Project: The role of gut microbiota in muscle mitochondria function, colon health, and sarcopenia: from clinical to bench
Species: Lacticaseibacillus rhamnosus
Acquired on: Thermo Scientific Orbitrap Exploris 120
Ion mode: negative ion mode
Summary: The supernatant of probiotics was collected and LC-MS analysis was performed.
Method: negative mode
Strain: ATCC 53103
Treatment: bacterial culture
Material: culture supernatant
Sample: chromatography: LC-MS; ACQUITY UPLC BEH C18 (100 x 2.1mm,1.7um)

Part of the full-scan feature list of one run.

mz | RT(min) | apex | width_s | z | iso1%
540.8 | 3.82 | 6.8e4 | 3 | - | -
693.9 | 3.82 | 4.9e4 | 3 | - | -
156.0 | 3.83 | 1.1e6 | 4 | - | -
296.1 | 3.83 | 1.0e6 | 3 | 1 | 11
618.3 | 3.83 | 5.9e5 | 3 | - | -
335.1 | 3.83 | 5.2e5 | 3 | - | -
212.1 | 3.83 | 4.4e5 | 5 | - | -
270.1 | 3.83 | 2.6e5 | 4 | - | -
284.1 | 3.83 | 2.6e5 | 4 | - | -
222.1 | 3.83 | 2.3e5 | 3 | - | -
622.3 | 3.83 | 2.0e5 | 6 | - | -
429.1 | 3.83 | 2.0e5 | 7 | - | -
140.0 | 3.83 | 1.8e5 | 3 | - | -
731.3 | 3.83 | 1.2e5 | 3 | - | -
359.2 | 3.84 | 1.3e6 | 3 | - | -
486.2 | 3.84 | 7.6e5 | 3 | - | -
402.2 | 3.84 | 6.2e5 | 3 | - | -
173.1 | 3.84 | 5.3e5 | 4 | - | -
765.4 | 3.84 | 2.7e5 | 5 | - | -
621.8 | 3.84 | 2.4e5 | 3 | - | -
716.3 | 3.84 | 2.3e5 | 3 | - | -
382.2 | 3.84 | 2.2e5 | 3 | - | -
511.2 | 3.84 | 1.9e5 | 3 | - | -
491.3 | 3.84 | 1.0e5 | 9 | - | -
513.2 | 3.84 | 9.0e4 | 9 | - | -
706.8 | 3.84 | 8.1e4 | 5 | - | -
217.0 | 3.85 | 1.5e6 | 3 | - | -
442.2 | 3.85 | 1.3e6 | 3 | 1 | 28
288.1 | 3.85 | 1.1e6 | 5 | - | -
556.2 | 3.85 | 8.1e5 | 3 | 1 | 17
323.1 | 3.85 | 7.5e5 | 3 | 1 | 34
712.3 | 3.85 | 6.3e5 | 4 | 1 | 37
600.3 | 3.85 | 6.1e5 | 3 | - | -
802.3 | 3.85 | 5.8e5 | 3 | 1 | 46
744.3 | 3.85 | 5.6e5 | 4 | 1 | 31
273.1 | 3.85 | 5.5e5 | 5 | - | -
970.4 | 3.85 | 5.4e5 | 3 | 1 | 52
234.1 | 3.85 | 5.1e5 | 4 | - | -
403.1 | 3.85 | 4.4e5 | 3 | - | -
383.1 | 3.85 | 4.2e5 | 3 | - | -
448.2 | 3.85 | 3.5e5 | 5 | 1 | 25
281.1 | 3.85 | 3.1e5 | 3 | - | -
233.1 | 3.85 | 2.7e5 | 3 | - | -
454.2 | 3.85 | 2.7e5 | 7 | 1 | 31
428.2 | 3.85 | 2.5e5 | 5 | - | -
495.2 | 3.85 | 2.3e5 | 2 | 1 | 52
559.2 | 3.85 | 2.3e5 | 4 | - | -
277.1 | 3.85 | 2.3e5 | 9 | - | -
561.2 | 3.85 | 2.2e5 | 6 | - | -
349.1 | 3.85 | 2.2e5 | 3 | - | -
549.2 | 3.85 | 2.1e5 | 5 | - | -
185.1 | 3.85 | 2.0e5 | 7 | - | -
570.3 | 3.85 | 2.0e5 | 3 | - | -
555.2 | 3.85 | 1.9e5 | 3 | - | -
861.4 | 3.85 | 1.7e5 | 3 | - | -
344.1 | 3.85 | 1.6e5 | 5 | - | -
835.4 | 3.85 | 1.5e5 | 4 | - | -
537.2 | 3.85 | 1.4e5 | 2 | - | -
297.1 | 3.85 | 1.4e5 | 4 | - | -
372.2 | 3.85 | 1.3e5 | 6 | - | -
271.1 | 3.85 | 1.3e5 | 7 | - | -
531.2 | 3.85 | 1.1e5 | 9 | - | -
436.2 | 3.85 | 1.1e5 | 3 | - | -
706.3 | 3.85 | 9.8e4 | 9 | - | -
351.1 | 3.85 | 8.8e4 | 7 | - | -
321.1 | 3.86 | 1.5e6 | 3 | 1 | 13
195.1 | 3.86 | 1.4e6 | 4 | 1 | 8
152.1 | 3.86 | 1.3e6 | 3 | - | -
168.0 | 3.86 | 1.3e6 | 3 | - | -
250.1 | 3.86 | 1.2e6 | 3 | 1 | 19
190.1 | 3.86 | 1.2e6 | 3 | - | -
362.1 | 3.86 | 1.2e6 | 4 | 1 | 16
224.1 | 3.86 | 1.2e6 | 3 | - | -
487.2 | 3.86 | 9.5e5 | 3 | - | -
345.1 | 3.86 | 8.9e5 | 3 | - | -
204.1 | 3.86 | 7.8e5 | 4 | - | -
246.1 | 3.86 | 7.4e5 | 7 | - | -
387.1 | 3.86 | 6.8e5 | 5 | - | -
364.1 | 3.86 | 6.4e5 | 3 | 1 | 18
260.1 | 3.86 | 5.8e5 | 3 | - | -
165.0 | 3.86 | 5.7e5 | 6 | - | -
634.8 | 3.86 | 5.6e5 | 4 | 1 | 34
478.2 | 3.86 | 5.2e5 | 3 | - | -
389.2 | 3.86 | 4.9e5 | 5 | - | -
253.1 | 3.86 | 4.9e5 | 3 | - | -
635.3 | 3.86 | 4.0e5 | 3 | 1 | 19
337.1 | 3.86 | 3.6e5 | 3 | - | -
374.2 | 3.86 | 3.5e5 | 3 | - | -
206.1 | 3.86 | 3.5e5 | 4 | - | -
412.2 | 3.86 | 3.4e5 | 3 | - | -
241.1 | 3.86 | 3.4e5 | 3 | - | -
264.1 | 3.86 | 3.3e5 | 4 | - | -
465.2 | 3.86 | 3.3e5 | 4 | - | -
318.1 | 3.86 | 3.2e5 | 4 | - | -
508.2 | 3.86 | 3.1e5 | 4 | - | -
230.1 | 3.86 | 2.9e5 | 3 | - | -
429.2 | 3.86 | 2.9e5 | 4 | - | -
819.4 | 3.86 | 2.8e5 | 6 | 1 | 38
298.1 | 3.86 | 2.8e5 | 3 | - | -
535.2 | 3.86 | 2.7e5 | 7 | - | -
